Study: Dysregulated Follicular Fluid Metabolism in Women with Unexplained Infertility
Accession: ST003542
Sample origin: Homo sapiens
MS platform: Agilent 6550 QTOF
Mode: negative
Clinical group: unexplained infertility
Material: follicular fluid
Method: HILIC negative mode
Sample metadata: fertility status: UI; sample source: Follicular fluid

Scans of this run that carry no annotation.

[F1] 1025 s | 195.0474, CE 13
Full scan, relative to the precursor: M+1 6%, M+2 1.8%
111.002 = 7, 123.075 = 8, 129.016 = 19, 141.017 = 12, 158.842 = 11, 159.028 = 16, 159.890 = 10, 160.838 = 100, 162.838 = 14, 195.049 = 42

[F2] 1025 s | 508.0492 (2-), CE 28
366.552 = 7, 406.071 = 7, 420.073 = 22, 420.574 = 16, 421.077 = 9, 840.139 = 100, 841.065 = 9, 841.142 = 52, 842.101 = 6, 842.150 = 11

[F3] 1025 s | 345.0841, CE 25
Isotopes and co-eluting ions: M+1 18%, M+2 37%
118.025 = 53, 119.016 = 65, 127.037 = 29, 134.023 = 25, 187.994 = 21, 202.041 = 26, 237.043 = 29, 253.032 = 28, 266.995 = 24, 345.081 = 100

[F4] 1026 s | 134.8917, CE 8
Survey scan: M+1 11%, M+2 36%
100.919 = 3, 134.890 = 100

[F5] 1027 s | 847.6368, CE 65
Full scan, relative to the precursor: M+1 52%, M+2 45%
168.039 = 100, 169.042 = 5, 476.923 = 2

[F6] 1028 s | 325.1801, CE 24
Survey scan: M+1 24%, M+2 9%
183.008 = 50, 184.014 = 18, 185.005 = 5, 185.021 = 4, 186.013 = 4, 198.031 = 5, 238.047 = 31, 239.051 = 12, 253.014 = 7, 325.179 = 100

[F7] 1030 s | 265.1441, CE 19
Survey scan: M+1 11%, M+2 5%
108.017 = 1, 111.002 = 4, 137.059 = 4, 147.045 = 1, 178.990 = 4, 187.132 = 3, 205.999 = 4, 207.049 = 3, 219.022 = 5, 265.144 = 100

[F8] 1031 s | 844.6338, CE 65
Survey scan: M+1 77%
135.030 = 3, 168.040 = 100, 169.043 = 4, 797.646 = 3

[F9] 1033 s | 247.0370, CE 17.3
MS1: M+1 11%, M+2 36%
116.999 = 45, 118.982 = 32, 140.992 = 32, 175.021 = 39, 192.960 = 100, 207.036 = 39, 219.028 = 36, 220.070 = 72

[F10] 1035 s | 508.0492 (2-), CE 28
405.569 = 8, 420.039 = 9, 420.071 = 28, 420.570 = 21, 796.154 = 10, 812.137 = 9, 840.042 = 9, 840.140 = 100, 841.145 = 61, 842.149 = 15

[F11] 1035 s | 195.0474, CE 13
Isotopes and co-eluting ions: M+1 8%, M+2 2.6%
141.017 = 11, 152.990 = 25, 159.020 = 15, 159.889 = 11, 160.838 = 100, 162.830 = 46, 176.894 = 18, 177.037 = 30, 177.889 = 12, 195.046 = 20

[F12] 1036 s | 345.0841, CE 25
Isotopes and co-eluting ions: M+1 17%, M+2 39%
119.014 = 92, 120.015 = 50, 190.990 = 25, 209.018 = 53, 222.993 = 25, 253.008 = 30, 253.039 = 38, 254.037 = 39, 263.091 = 26, 345.083 = 100

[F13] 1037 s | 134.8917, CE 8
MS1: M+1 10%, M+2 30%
100.921 = 8, 119.022 = 12, 134.892 = 100

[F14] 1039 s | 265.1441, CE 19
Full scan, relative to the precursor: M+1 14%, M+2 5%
111.005 = 5, 113.021 = 2, 119.014 = 6, 166.037 = 2, 179.005 = 4, 183.001 = 4, 190.021 = 3, 194.078 = 5, 216.977 = 4, 265.143 = 100

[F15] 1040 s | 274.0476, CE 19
119.017 = 98, 127.047 = 100, 140.992 = 78, 183.100 = 58, 184.999 = 82, 214.912 = 55, 242.093 = 58, 247.019 = 50, 254.998 = 61, 255.988 = 51

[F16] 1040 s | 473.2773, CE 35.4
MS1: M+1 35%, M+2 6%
197.997 = 2, 205.156 = 18, 210.997 = 2, 265.144 = 4, 267.110 = 5, 315.002 = 2, 392.972 = 2, 457.234 = 3, 458.246 = 3, 473.275 = 100

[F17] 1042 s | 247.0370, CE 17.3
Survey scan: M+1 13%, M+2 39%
123.005 = 41, 123.044 = 61, 131.066 = 100, 133.994 = 53, 142.024 = 37, 145.027 = 47, 161.016 = 25, 190.029 = 36, 192.959 = 59, 220.028 = 44

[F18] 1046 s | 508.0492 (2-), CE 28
263.536 = 8, 406.073 = 13, 420.071 = 39, 420.575 = 12, 421.072 = 14, 811.136 = 8, 840.025 = 11, 840.138 = 100, 841.146 = 66, 842.147 = 9

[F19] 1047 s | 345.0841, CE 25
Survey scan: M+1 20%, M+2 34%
106.029 = 31, 119.014 = 100, 150.014 = 21, 169.008 = 20, 193.990 = 24, 253.034 = 47, 254.031 = 29, 304.018 = 22, 326.982 = 21, 345.083 = 99

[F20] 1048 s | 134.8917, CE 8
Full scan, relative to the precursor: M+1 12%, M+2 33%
100.923 = 23, 101.922 = 5, 108.017 = 11, 108.039 = 7, 134.891 = 100

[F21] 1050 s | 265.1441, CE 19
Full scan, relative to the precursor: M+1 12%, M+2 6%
119.014 = 7, 120.011 = 3, 120.043 = 3, 132.079 = 3, 152.007 = 5, 157.023 = 3, 177.123 = 4, 216.986 = 4, 237.204 = 6, 265.142 = 100

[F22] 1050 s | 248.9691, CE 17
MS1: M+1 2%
130.989 = 3, 135.001 = 2, 178.977 = 2, 189.090 = 3, 193.017 = 5, 196.961 = 1, 205.145 = 2, 221.068 = 3, 228.986 = 1, 248.967 = 100

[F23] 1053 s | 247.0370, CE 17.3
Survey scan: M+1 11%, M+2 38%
104.995 = 49, 116.002 = 53, 127.030 = 38, 132.969 = 100, 135.034 = 83, 142.992 = 49, 147.001 = 33, 175.049 = 37, 177.031 = 49, 199.991 = 62

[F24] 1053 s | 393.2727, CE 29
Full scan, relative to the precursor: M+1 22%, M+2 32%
120.990 = 100, 165.092 = 55, 198.012 = 46, 249.006 = 42, 272.992 = 42, 297.011 = 50, 302.957 = 44, 333.007 = 56, 339.199 = 41, 352.329 = 43

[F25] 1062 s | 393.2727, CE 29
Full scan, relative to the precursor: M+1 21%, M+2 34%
121.028 = 42, 148.992 = 61, 180.981 = 33, 184.971 = 58, 207.036 = 26, 267.140 = 20, 273.124 = 30, 304.961 = 100, 335.014 = 36, 355.020 = 45

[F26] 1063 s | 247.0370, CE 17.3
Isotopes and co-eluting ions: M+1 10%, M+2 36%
125.071 = 51, 127.895 = 42, 164.003 = 65, 166.986 = 27, 175.040 = 75, 176.036 = 100, 194.937 = 16, 216.904 = 50, 228.986 = 92, 229.976 = 47

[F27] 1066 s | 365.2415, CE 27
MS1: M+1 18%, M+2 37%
164.001 = 23, 175.040 = 43, 232.921 = 30, 237.215 = 24, 238.983 = 30, 274.875 = 100, 275.876 = 32, 276.873 = 42, 326.981 = 25, 327.181 = 50

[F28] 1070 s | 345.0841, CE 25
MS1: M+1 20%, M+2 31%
115.046 = 13, 118.022 = 24, 119.014 = 100, 128.048 = 13, 189.003 = 12, 196.033 = 12, 245.091 = 43, 246.092 = 19, 253.036 = 37, 254.037 = 12

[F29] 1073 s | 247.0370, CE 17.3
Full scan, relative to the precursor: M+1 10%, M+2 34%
130.981 = 91, 134.023 = 21, 161.042 = 100, 175.040 = 46, 193.956 = 41, 226.992 = 38

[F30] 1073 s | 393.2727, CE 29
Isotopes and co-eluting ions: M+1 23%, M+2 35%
105.052 = 100, 141.067 = 65, 195.001 = 52, 196.975 = 42, 219.008 = 36, 235.016 = 40, 262.006 = 45, 279.956 = 39, 328.971 = 35, 355.952 = 41

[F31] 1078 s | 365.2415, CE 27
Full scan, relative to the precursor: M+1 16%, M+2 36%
130.074 = 38, 164.001 = 51, 175.034 = 74, 205.158 = 94, 240.051 = 71, 255.220 = 42, 272.083 = 46, 277.043 = 49, 281.012 = 100, 346.990 = 65

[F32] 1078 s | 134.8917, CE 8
100.923 = 7, 134.891 = 100

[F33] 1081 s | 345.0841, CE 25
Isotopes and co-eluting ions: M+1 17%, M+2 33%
119.015 = 100, 134.019 = 21, 146.023 = 18, 228.133 = 20, 237.040 = 26, 253.033 = 31, 274.876 = 22, 284.999 = 19, 326.004 = 20, 345.083 = 66

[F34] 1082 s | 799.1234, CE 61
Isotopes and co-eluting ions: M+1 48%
168.039 = 23, 238.047 = 13, 290.026 = 20, 484.082 = 14, 528.080 = 86, 529.082 = 26, 604.107 = 100, 605.110 = 50, 606.116 = 15, 710.137 = 13

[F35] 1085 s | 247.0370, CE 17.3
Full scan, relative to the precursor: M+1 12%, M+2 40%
173.074 = 100, 176.031 = 38, 199.990 = 34, 211.037 = 22

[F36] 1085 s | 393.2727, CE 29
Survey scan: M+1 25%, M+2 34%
130.082 = 91, 255.098 = 49, 278.955 = 43, 284.926 = 65, 304.967 = 34, 314.978 = 100, 339.192 = 70, 354.994 = 53, 362.081 = 41, 374.008 = 32

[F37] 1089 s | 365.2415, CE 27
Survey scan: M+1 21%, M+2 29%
151.017 = 70, 152.067 = 69, 181.985 = 100, 183.011 = 97, 238.988 = 75, 240.989 = 56, 246.185 = 77, 268.978 = 61, 313.101 = 61, 348.976 = 53

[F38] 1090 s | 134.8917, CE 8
100.923 = 30, 101.921 = 8, 134.892 = 100

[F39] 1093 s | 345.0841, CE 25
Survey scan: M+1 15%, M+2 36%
118.027 = 23, 119.014 = 100, 213.054 = 14, 224.034 = 17, 245.091 = 15, 246.092 = 15, 254.981 = 23, 275.858 = 21, 304.014 = 15, 345.079 = 30

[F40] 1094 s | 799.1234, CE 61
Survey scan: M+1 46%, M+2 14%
180.039 = 12, 528.077 = 46, 529.082 = 33, 575.103 = 14, 576.116 = 18, 604.105 = 100, 605.110 = 39, 606.116 = 31, 710.143 = 17, 711.127 = 12

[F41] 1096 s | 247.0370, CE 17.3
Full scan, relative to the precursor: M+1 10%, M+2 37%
100.999 = 100, 171.023 = 51, 173.079 = 52, 176.036 = 37, 199.987 = 87, 231.082 = 29

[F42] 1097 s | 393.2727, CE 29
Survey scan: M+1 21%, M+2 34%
116.056 = 59, 126.010 = 72, 189.008 = 80, 193.002 = 56, 201.111 = 73, 230.980 = 100, 236.058 = 76, 295.005 = 71, 323.982 = 92, 351.004 = 48

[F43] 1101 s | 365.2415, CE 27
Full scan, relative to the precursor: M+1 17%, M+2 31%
109.966 = 71, 149.086 = 100, 163.019 = 92, 165.055 = 62, 192.988 = 53, 236.021 = 60, 238.045 = 53, 277.055 = 82, 309.164 = 61, 311.163 = 55

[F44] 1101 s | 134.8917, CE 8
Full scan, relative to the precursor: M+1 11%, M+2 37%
100.897 = 9, 100.923 = 4, 101.921 = 4, 134.892 = 100

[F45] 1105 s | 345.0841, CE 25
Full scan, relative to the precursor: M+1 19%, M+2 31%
119.013 = 100, 120.019 = 35, 148.011 = 16, 202.025 = 26, 217.993 = 15, 245.093 = 26, 253.033 = 26, 303.109 = 20, 306.921 = 19, 345.080 = 29

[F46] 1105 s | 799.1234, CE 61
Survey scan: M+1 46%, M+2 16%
118.025 = 13, 168.040 = 22, 209.069 = 13, 290.029 = 12, 429.080 = 11, 524.954 = 13, 528.074 = 46, 529.079 = 28, 604.109 = 100, 605.111 = 49

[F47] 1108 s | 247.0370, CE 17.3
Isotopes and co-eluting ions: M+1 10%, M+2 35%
154.919 = 89, 164.011 = 66, 169.868 = 88, 178.993 = 100, 226.991 = 38

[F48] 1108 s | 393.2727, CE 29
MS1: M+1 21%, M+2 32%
114.887 = 96, 119.006 = 75, 148.068 = 100, 157.085 = 58, 189.014 = 45, 217.022 = 73, 280.195 = 68, 290.981 = 47, 314.983 = 65, 373.979 = 67

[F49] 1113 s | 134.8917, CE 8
100.922 = 8, 108.017 = 4, 118.870 = 7, 134.891 = 100

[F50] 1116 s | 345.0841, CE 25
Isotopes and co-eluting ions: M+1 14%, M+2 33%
119.014 = 100, 120.017 = 16, 144.065 = 22, 206.044 = 13, 236.990 = 13, 237.038 = 10, 238.043 = 12, 245.094 = 34, 249.122 = 10, 345.080 = 29

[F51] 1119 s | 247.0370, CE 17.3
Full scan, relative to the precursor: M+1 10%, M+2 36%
143.998 = 12, 145.011 = 69, 175.040 = 48, 179.028 = 10, 181.020 = 48, 206.003 = 26, 208.049 = 100, 229.006 = 44

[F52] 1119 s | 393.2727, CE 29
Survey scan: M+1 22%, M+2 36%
164.007 = 58, 220.928 = 97, 226.993 = 90, 240.989 = 76, 255.231 = 72, 280.862 = 61, 337.195 = 74, 351.029 = 63, 356.992 = 59, 361.136 = 100

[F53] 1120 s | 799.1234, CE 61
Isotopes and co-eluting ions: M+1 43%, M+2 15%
168.041 = 13, 290.027 = 20, 424.055 = 13, 528.075 = 43, 529.080 = 27, 604.106 = 100, 605.113 = 27, 606.112 = 11, 656.159 = 13, 711.139 = 13

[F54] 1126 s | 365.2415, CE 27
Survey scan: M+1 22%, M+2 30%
153.117 = 64, 182.119 = 56, 197.988 = 100, 229.060 = 55, 235.994 = 57, 240.978 = 82, 242.007 = 81, 311.167 = 85, 320.083 = 54, 321.203 = 83

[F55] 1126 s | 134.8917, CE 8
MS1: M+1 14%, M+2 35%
100.924 = 28, 134.890 = 100

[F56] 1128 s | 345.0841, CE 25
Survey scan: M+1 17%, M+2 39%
115.049 = 15, 119.014 = 100, 175.093 = 20, 203.007 = 29, 220.996 = 16, 231.077 = 15, 245.090 = 25, 257.992 = 14, 309.048 = 29, 345.080 = 17

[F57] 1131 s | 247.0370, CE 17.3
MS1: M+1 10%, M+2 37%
132.993 = 100, 146.014 = 95, 149.005 = 49, 228.988 = 35

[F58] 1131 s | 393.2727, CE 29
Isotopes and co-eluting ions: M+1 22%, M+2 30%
116.924 = 49, 131.828 = 34, 158.081 = 38, 182.055 = 35, 231.162 = 54, 244.985 = 57, 245.055 = 38, 249.985 = 36, 317.157 = 100, 376.983 = 48

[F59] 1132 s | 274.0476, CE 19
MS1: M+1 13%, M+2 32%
103.910 = 77, 110.013 = 88, 115.040 = 76, 175.063 = 88, 203.040 = 73, 205.016 = 67, 214.904 = 100, 215.998 = 67, 230.934 = 68, 235.011 = 78

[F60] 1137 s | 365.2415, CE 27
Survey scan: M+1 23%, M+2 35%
136.966 = 39, 137.019 = 78, 138.875 = 33, 272.020 = 35, 278.960 = 54, 294.040 = 47, 304.991 = 50, 311.164 = 100, 347.976 = 36, 348.964 = 60

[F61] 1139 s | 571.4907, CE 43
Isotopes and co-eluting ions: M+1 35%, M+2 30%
122.034 = 45, 149.992 = 100, 161.019 = 46, 187.093 = 62, 187.155 = 50, 197.107 = 63, 266.171 = 46, 291.095 = 53, 412.983 = 94, 485.193 = 73

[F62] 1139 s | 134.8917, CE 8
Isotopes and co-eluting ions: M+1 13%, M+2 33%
100.923 = 22, 108.014 = 5, 109.026 = 12, 134.892 = 100

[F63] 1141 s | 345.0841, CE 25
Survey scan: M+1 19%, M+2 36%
112.981 = 16, 119.014 = 100, 245.073 = 21, 245.089 = 41, 253.037 = 21, 263.096 = 15, 291.101 = 18, 329.022 = 15, 330.090 = 14, 345.081 = 41

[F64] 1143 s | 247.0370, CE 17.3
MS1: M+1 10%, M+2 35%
197.087 = 100

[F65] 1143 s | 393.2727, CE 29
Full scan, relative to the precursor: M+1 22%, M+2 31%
121.009 = 73, 128.047 = 100, 148.037 = 34, 205.007 = 95, 250.972 = 46, 285.978 = 47, 328.042 = 39, 338.039 = 77, 344.060 = 45, 352.963 = 47

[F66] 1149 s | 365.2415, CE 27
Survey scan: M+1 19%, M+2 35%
108.986 = 55, 135.033 = 65, 162.054 = 50, 164.001 = 79, 183.006 = 40, 194.058 = 100, 211.027 = 47, 233.918 = 69, 240.080 = 51, 311.164 = 61

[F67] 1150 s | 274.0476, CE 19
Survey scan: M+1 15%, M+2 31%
137.011 = 9, 137.962 = 65, 174.051 = 51, 186.984 = 54, 187.093 = 29, 202.050 = 100, 203.046 = 63, 220.064 = 25, 234.045 = 42, 258.899 = 17

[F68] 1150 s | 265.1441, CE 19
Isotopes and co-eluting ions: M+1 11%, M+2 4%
111.006 = 8, 119.013 = 11, 150.882 = 10, 156.989 = 8, 158.023 = 5, 163.038 = 4, 176.031 = 3, 178.995 = 6, 205.001 = 3, 265.143 = 100

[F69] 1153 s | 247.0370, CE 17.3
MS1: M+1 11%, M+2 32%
128.992 = 47, 134.984 = 36, 175.030 = 74, 205.045 = 43, 211.093 = 100

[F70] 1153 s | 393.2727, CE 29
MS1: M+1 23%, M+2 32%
110.046 = 48, 120.995 = 38, 130.086 = 60, 165.088 = 100, 232.976 = 36, 254.970 = 46, 278.961 = 45, 285.036 = 34, 327.011 = 74, 339.161 = 55

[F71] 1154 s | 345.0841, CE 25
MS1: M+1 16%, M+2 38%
118.022 = 16, 119.014 = 100, 144.990 = 19, 155.037 = 14, 181.047 = 20, 191.001 = 17, 245.057 = 18, 245.092 = 33, 253.034 = 21, 345.081 = 18

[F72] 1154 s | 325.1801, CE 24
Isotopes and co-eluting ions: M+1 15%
118.026 = 5, 183.008 = 54, 184.013 = 17, 197.025 = 9, 238.002 = 5, 238.048 = 100, 239.049 = 17, 239.070 = 5, 253.013 = 11, 325.179 = 93

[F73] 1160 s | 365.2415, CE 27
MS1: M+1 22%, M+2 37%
127.048 = 46, 164.002 = 73, 164.060 = 53, 178.993 = 45, 238.005 = 63, 297.028 = 40, 309.170 = 52, 311.165 = 100, 328.959 = 45, 351.284 = 41

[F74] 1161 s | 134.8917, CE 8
100.922 = 15, 134.892 = 100

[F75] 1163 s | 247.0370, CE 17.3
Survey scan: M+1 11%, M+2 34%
193.075 = 77, 193.913 = 48, 199.987 = 85, 207.030 = 44, 211.007 = 48, 231.036 = 100

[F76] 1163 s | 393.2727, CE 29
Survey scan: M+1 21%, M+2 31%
122.022 = 70, 124.026 = 67, 169.995 = 66, 245.187 = 100, 276.981 = 75, 306.075 = 74, 307.043 = 64, 338.175 = 69, 339.208 = 77, 356.971 = 64

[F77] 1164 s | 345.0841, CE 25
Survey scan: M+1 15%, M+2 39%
119.015 = 100, 232.092 = 17, 233.066 = 29, 245.094 = 27, 253.032 = 37, 275.049 = 17, 291.094 = 46, 292.099 = 17, 306.976 = 17, 345.083 = 81

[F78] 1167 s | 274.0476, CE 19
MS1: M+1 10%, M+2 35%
119.010 = 48, 188.990 = 46, 189.981 = 43, 202.045 = 77, 204.055 = 100, 215.001 = 92, 232.036 = 66, 245.955 = 84, 254.982 = 56, 255.983 = 58

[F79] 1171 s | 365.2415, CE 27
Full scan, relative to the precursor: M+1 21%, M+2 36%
130.990 = 91, 137.092 = 51, 164.002 = 100, 172.991 = 77, 255.094 = 64, 277.016 = 52, 285.977 = 64, 296.987 = 54, 297.979 = 63, 328.959 = 65

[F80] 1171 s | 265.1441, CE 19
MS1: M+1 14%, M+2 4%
118.024 = 5, 146.002 = 8, 167.030 = 6, 181.009 = 4, 192.062 = 5, 205.066 = 9, 223.201 = 6, 226.003 = 7, 238.213 = 7, 265.144 = 100

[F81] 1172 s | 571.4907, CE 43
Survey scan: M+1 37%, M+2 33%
120.015 = 51, 125.096 = 100, 127.046 = 48, 134.985 = 75, 187.093 = 65, 210.997 = 58, 376.960 = 61, 403.989 = 71, 432.972 = 77, 514.010 = 62

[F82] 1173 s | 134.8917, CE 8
100.921 = 19, 134.891 = 100

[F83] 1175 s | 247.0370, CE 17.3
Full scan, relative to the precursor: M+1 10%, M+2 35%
174.998 = 90, 175.038 = 43, 228.986 = 100, 237.116 = 67

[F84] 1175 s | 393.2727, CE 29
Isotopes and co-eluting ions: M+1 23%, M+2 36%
100.927 = 43, 134.072 = 59, 143.079 = 67, 205.155 = 42, 205.994 = 100, 250.994 = 66, 254.037 = 41, 290.975 = 45, 336.995 = 50, 339.200 = 73

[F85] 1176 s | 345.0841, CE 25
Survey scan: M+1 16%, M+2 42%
115.048 = 13, 119.014 = 100, 121.012 = 15, 122.030 = 18, 187.038 = 18, 209.004 = 12, 218.981 = 11, 245.087 = 11, 253.034 = 22, 268.949 = 15

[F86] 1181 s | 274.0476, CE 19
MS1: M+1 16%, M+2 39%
160.073 = 58, 161.993 = 93, 162.996 = 48, 163.093 = 53, 174.054 = 85, 202.049 = 100, 230.995 = 55, 246.983 = 42, 248.051 = 64, 256.976 = 55

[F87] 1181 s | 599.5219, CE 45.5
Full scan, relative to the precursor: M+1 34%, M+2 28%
147.022 = 73, 243.993 = 64, 266.976 = 71, 328.982 = 76, 343.041 = 100, 372.996 = 98, 377.975 = 73, 404.963 = 75, 415.159 = 64, 425.987 = 72

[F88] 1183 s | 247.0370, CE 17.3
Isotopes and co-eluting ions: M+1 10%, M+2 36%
147.002 = 65, 175.035 = 100

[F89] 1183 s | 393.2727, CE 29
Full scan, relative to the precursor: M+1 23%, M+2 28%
119.010 = 100, 143.070 = 52, 205.154 = 58, 238.052 = 19, 276.959 = 29, 302.981 = 27, 306.086 = 31, 328.012 = 33, 339.197 = 94, 357.221 = 29

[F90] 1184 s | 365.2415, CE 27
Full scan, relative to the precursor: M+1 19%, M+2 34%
115.040 = 46, 118.987 = 37, 127.049 = 40, 149.992 = 38, 213.091 = 71, 248.046 = 41, 282.953 = 46, 293.174 = 39, 309.170 = 65, 311.165 = 100

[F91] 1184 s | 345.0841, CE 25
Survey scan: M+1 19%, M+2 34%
118.995 = 17, 119.014 = 100, 148.979 = 17, 152.874 = 18, 158.993 = 17, 219.980 = 16, 245.091 = 27, 246.092 = 17, 262.007 = 16, 345.086 = 73

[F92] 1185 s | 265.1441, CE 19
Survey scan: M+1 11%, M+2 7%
101.034 = 2, 118.898 = 2, 130.013 = 5, 195.115 = 3, 201.057 = 1, 206.025 = 3, 216.982 = 6, 244.984 = 2, 245.006 = 2, 265.145 = 100

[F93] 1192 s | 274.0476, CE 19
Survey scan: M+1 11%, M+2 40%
105.007 = 66, 109.062 = 100, 124.015 = 67, 145.011 = 50, 162.996 = 50, 171.990 = 46, 174.055 = 67, 186.014 = 60, 202.055 = 59, 256.118 = 62

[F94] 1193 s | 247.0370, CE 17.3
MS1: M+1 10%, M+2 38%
108.982 = 67, 110.068 = 29, 163.009 = 45, 173.082 = 24, 175.040 = 32, 182.984 = 100, 209.047 = 15, 233.003 = 28

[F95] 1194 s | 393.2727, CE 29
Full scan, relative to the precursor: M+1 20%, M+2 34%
146.981 = 66, 215.006 = 50, 254.003 = 100, 264.974 = 51, 268.982 = 50, 285.991 = 55, 296.135 = 54, 325.100 = 78, 339.204 = 50, 347.004 = 87

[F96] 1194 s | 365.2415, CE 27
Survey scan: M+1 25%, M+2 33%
138.016 = 51, 164.002 = 85, 170.968 = 47, 238.047 = 48, 242.980 = 42, 261.980 = 46, 288.000 = 39, 289.089 = 75, 311.163 = 100, 327.962 = 39

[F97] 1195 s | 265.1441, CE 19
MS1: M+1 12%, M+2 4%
103.036 = 4, 109.037 = 2, 111.007 = 12, 132.993 = 4, 172.004 = 5, 177.018 = 8, 237.215 = 6, 240.014 = 5, 246.026 = 4, 265.143 = 100

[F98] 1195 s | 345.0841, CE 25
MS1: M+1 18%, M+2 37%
119.015 = 100, 214.991 = 11, 222.011 = 8, 227.082 = 9, 245.085 = 21, 246.092 = 16, 253.032 = 11, 291.028 = 8, 316.158 = 17, 345.087 = 23

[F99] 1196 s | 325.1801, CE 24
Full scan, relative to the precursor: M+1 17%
119.047 = 5, 136.999 = 4, 175.041 = 4, 182.988 = 8, 183.007 = 54, 184.011 = 12, 185.004 = 5, 238.047 = 38, 239.047 = 9, 325.179 = 100

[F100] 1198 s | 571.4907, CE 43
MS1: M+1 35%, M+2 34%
134.019 = 50, 165.087 = 49, 187.093 = 100, 210.840 = 55, 253.056 = 47, 319.037 = 65, 352.008 = 66, 358.987 = 49, 477.045 = 49, 528.077 = 88

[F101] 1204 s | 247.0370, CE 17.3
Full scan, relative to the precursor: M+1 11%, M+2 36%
147.026 = 100

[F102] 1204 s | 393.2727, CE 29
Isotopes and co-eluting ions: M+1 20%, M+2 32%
100.036 = 52, 119.009 = 100, 146.048 = 87, 165.000 = 75, 189.016 = 67, 284.942 = 90, 320.968 = 66, 332.134 = 60, 337.194 = 73, 355.972 = 65

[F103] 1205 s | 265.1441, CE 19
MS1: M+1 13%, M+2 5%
116.983 = 10, 119.014 = 8, 134.011 = 3, 135.029 = 6, 136.034 = 3, 163.112 = 7, 178.991 = 4, 197.996 = 6, 224.034 = 5, 265.144 = 100

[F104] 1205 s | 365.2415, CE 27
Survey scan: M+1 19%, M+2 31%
110.057 = 92, 119.002 = 42, 218.981 = 32, 230.982 = 76, 266.032 = 42, 309.170 = 52, 311.164 = 100, 317.994 = 40, 348.005 = 55, 352.189 = 31

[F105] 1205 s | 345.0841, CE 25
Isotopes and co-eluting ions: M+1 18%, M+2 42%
107.035 = 13, 115.044 = 13, 119.014 = 100, 120.013 = 9, 121.013 = 12, 194.982 = 15, 202.053 = 10, 239.050 = 11, 245.092 = 23, 345.081 = 15

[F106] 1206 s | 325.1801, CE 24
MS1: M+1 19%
165.025 = 3, 183.009 = 58, 184.013 = 11, 198.035 = 3, 199.017 = 3, 209.044 = 6, 238.047 = 60, 239.049 = 4, 265.136 = 5, 325.178 = 100

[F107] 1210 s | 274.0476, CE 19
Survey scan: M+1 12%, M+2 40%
111.005 = 28, 118.985 = 12, 140.997 = 27, 150.026 = 18, 198.988 = 47, 202.051 = 100, 214.991 = 25, 222.068 = 17, 235.999 = 40, 257.004 = 25

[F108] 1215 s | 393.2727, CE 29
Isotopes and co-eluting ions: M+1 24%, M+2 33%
128.053 = 46, 212.014 = 62, 247.159 = 52, 248.006 = 83, 252.093 = 52, 270.994 = 51, 295.989 = 47, 308.987 = 42, 317.016 = 75, 339.198 = 100

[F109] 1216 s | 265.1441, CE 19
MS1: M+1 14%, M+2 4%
110.983 = 4, 114.075 = 4, 127.070 = 7, 136.998 = 1, 169.152 = 1, 181.084 = 4, 190.990 = 3, 205.035 = 6, 265.145 = 100

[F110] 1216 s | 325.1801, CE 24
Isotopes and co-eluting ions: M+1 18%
129.016 = 3, 182.984 = 6, 183.009 = 47, 184.017 = 6, 198.031 = 4, 212.049 = 4, 238.046 = 21, 239.052 = 4, 265.144 = 4, 325.180 = 100

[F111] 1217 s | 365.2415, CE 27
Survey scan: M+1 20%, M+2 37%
119.012 = 28, 140.089 = 31, 175.036 = 51, 212.021 = 36, 243.999 = 36, 267.183 = 28, 288.988 = 40, 309.141 = 31, 311.162 = 100, 346.964 = 33

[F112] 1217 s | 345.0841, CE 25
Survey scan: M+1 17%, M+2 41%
113.036 = 17, 115.048 = 14, 119.014 = 100, 132.988 = 21, 137.888 = 22, 245.087 = 19, 263.101 = 18, 276.981 = 16, 291.094 = 14, 345.082 = 29

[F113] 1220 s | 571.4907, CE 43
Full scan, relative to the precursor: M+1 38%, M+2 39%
125.010 = 64, 150.884 = 58, 178.978 = 52, 224.985 = 52, 266.798 = 66, 302.019 = 58, 316.975 = 100, 327.994 = 54, 528.078 = 85, 529.072 = 45

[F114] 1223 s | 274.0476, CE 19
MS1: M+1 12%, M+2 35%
110.987 = 67, 116.930 = 79, 119.017 = 58, 168.993 = 67, 202.051 = 43, 203.047 = 80, 205.056 = 83, 223.992 = 81, 229.009 = 100, 247.162 = 42

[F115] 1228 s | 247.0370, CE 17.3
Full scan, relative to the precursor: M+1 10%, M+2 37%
111.079 = 100, 128.996 = 18, 148.033 = 13, 207.998 = 18, 226.988 = 17, 232.038 = 34

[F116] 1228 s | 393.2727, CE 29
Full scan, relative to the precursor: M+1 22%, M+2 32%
124.035 = 45, 152.880 = 56, 161.001 = 43, 192.992 = 26, 237.988 = 30, 266.979 = 33, 268.979 = 53, 339.195 = 100, 354.981 = 53, 375.002 = 41

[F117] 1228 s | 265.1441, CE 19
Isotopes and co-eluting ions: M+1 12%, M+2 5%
106.956 = 8, 124.151 = 7, 132.989 = 5, 206.980 = 4, 216.987 = 4, 218.013 = 4, 219.987 = 8, 222.058 = 4, 244.981 = 6, 265.144 = 100

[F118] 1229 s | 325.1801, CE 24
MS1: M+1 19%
119.030 = 4, 119.043 = 7, 153.053 = 4, 170.004 = 6, 182.964 = 4, 183.009 = 46, 184.012 = 9, 238.047 = 34, 239.049 = 4, 325.179 = 100
